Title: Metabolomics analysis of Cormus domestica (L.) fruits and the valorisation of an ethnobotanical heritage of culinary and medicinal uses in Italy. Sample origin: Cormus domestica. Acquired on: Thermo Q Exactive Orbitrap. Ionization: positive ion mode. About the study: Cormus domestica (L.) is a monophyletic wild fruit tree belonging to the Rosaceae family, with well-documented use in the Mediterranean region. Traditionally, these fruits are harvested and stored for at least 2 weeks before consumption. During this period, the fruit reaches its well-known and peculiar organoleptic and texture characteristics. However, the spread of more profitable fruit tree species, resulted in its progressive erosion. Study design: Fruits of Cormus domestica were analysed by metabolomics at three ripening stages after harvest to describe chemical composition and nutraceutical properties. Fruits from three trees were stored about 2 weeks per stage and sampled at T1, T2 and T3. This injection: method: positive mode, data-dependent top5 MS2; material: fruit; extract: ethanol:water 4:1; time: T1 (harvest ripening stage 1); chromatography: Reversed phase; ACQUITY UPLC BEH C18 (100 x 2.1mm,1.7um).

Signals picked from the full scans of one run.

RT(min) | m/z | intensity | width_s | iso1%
11.05 | 432.368 | 4.4e6 | 3 | -
11.05 | 259.190 | 4.2e6 | 3 | -
11.05 | 430.389 | 3.8e6 | 2 | -
11.05 | 402.358 | 2.7e6 | 2 | -
11.05 | 143.070 | 2.2e6 | 2 | -
11.05 | 101.060 | 1.3e6 | 3 | -
11.05 | 273.206 | 1.2e6 | 2 | -
11.05 | 115.075 | 6.0e5 | 10 | -
11.07 | 649.465 | 6.5e6 | 4 | -
11.07 | 693.491 | 4.0e6 | 3 | -
11.07 | 162.992 | 9.8e5 | 26 | -
11.07 | 871.572 | 9.5e5 | 13 | -
11.07 | 548.612 | 8.1e5 | 3 | -
11.09 | 605.438 | 6.4e6 | 2 | -
11.09 | 517.386 | 6.0e6 | 2 | -
11.09 | 536.612 | 1.8e6 | 3 | -
11.10 | 449.289 | 5.9e6 | 4 | 27
11.10 | 338.341 | 1.1e6 | 2 | -
11.10 | 407.313 | 1.1e6 | 6 | -
11.11 | 358.308 | 1.5e6 | 3 | -
11.11 | 338.284 | 1.3e6 | 2 | -
11.11 | 149.006 | 6.9e5 | 19 | -
11.11 | 481.349 | 5.9e5 | 5 | -
11.13 | 116.982 | 5.6e5 | 29 | -
11.14 | 104.107 | 1.7e6 | 3 | -
11.15 | 149.023 | 2.3e6 | 17 | -
11.17 | 872.576 | 5.7e5 | 13 | -
11.19 | 324.326 | 4.2e6 | 3 | -
11.19 | 346.308 | 3.1e6 | 3 | -
11.23 | 162.991 | 8.4e5 | 4 | -
11.26 | 133.065 | 2.1e6 | 3 | -
11.26 | 334.308 | 1.6e6 | 3 | -
11.26 | 312.326 | 1.6e6 | 3 | -
11.26 | 509.285 | 6.2e5 | 8 | -
11.27 | 478.389 | 2.3e6 | 7 | 30
11.27 | 464.373 | 1.9e6 | 8 | 34
11.27 | 457.271 | 1.8e6 | 7 | 32
11.27 | 492.404 | 8.9e5 | 7 | -
11.27 | 831.574 | 6.3e5 | 6 | 59
11.27 | 859.605 | 6.3e5 | 4 | 56
11.29 | 162.991 | 1.0e6 | 7 | -
11.30 | 376.297 | 2.6e6 | 2 | -
11.30 | 383.399 | 2.1e6 | 2 | -
11.30 | 422.294 | 1.4e6 | 2 | -
11.31 | 579.423 | 1.6e6 | 3 | -
11.34 | 431.349 | 2.4e6 | 2 | -
11.34 | 433.330 | 7.8e5 | 6 | -
11.34 | 297.279 | 6.4e5 | 4 | -
11.35 | 455.313 | 3.6e6 | 7 | 28
11.35 | 141.958 | 1.1e6 | 12 | -
11.36 | 621.307 | 3.3e6 | 2 | -
11.36 | 906.759 | 5.5e5 | 30 | -
11.39 | 405.334 | 2.3e6 | 5 | -
11.39 | 116.983 | 1.3e6 | 5 | -
11.39 | 172.988 | 8.1e5 | 129 | -
11.40 | 485.360 | 3.5e6 | 3 | 31
11.40 | 905.756 | 9.1e5 | 28 | -
11.43 | 431.349 | 2.7e6 | 3 | -
11.43 | 149.023 | 1.6e6 | 10 | -
11.44 | 149.006 | 6.7e5 | 27 | -
11.48 | 465.334 | 2.3e6 | 3 | 29
11.48 | 444.404 | 1.8e6 | 2 | -
11.48 | 472.436 | 1.5e6 | 2 | -
11.48 | 162.991 | 9.7e5 | 10 | -
11.48 | 141.958 | 8.9e5 | 9 | -
11.50 | 352.357 | 2.7e6 | 2 | -
11.51 | 204.056 | 4.7e6 | 189 | -
11.52 | 469.329 | 3.3e6 | 4 | 34
11.52 | 447.344 | 3.1e6 | 6 | 31
11.52 | 149.007 | 6.8e5 | 21 | -
11.52 | 149.018 | 6.3e5 | 21 | -
11.56 | 394.346 | 3.0e6 | 3 | -
11.58 | 597.412 | 4.0e6 | 3 | -
11.59 | 441.333 | 1.9e6 | 3 | -
11.59 | 162.991 | 8.3e5 | 3 | -
11.62 | 437.360 | 7.7e5 | 6 | -
11.62 | 719.462 | 5.7e5 | 7 | -
11.63 | 206.071 | 1.0e6 | 154 | -
11.67 | 463.448 | 1.7e6 | 3 | -
11.67 | 714.551 | 5.9e5 | 4 | -
11.68 | 149.023 | 1.6e6 | 10 | -
11.71 | 736.533 | 4.9e6 | 6 | 46
11.71 | 469.328 | 1.5e6 | 2 | -
11.71 | 376.752 | 9.5e5 | 4 | 52
11.72 | 633.506 | 6.0e5 | 3 | -
11.73 | 610.184 | 4.9e6 | 2 | 61
11.73 | 917.720 | 1.4e6 | 10 | 72
11.73 | 272.944 | 1.1e6 | 122 | -
11.73 | 141.958 | 1.0e6 | 12 | -
11.73 | 553.459 | 5.6e5 | 45 | -
11.76 | 659.522 | 1.0e6 | 6 | 39
11.78 | 631.574 | 1.1e6 | 3 | -
11.78 | 397.383 | 8.3e5 | 3 | -
11.78 | 691.547 | 6.0e5 | 5 | -
11.79 | 435.380 | 6.5e5 | 4 | -
11.81 | 963.600 | 6.6e6 | 3 | 54
11.81 | 631.490 | 8.8e5 | 4 | -
11.83 | 162.991 | 9.9e5 | 15 | -
11.84 | 657.506 | 1.6e6 | 5 | 45
11.84 | 141.958 | 9.0e5 | 8 | -
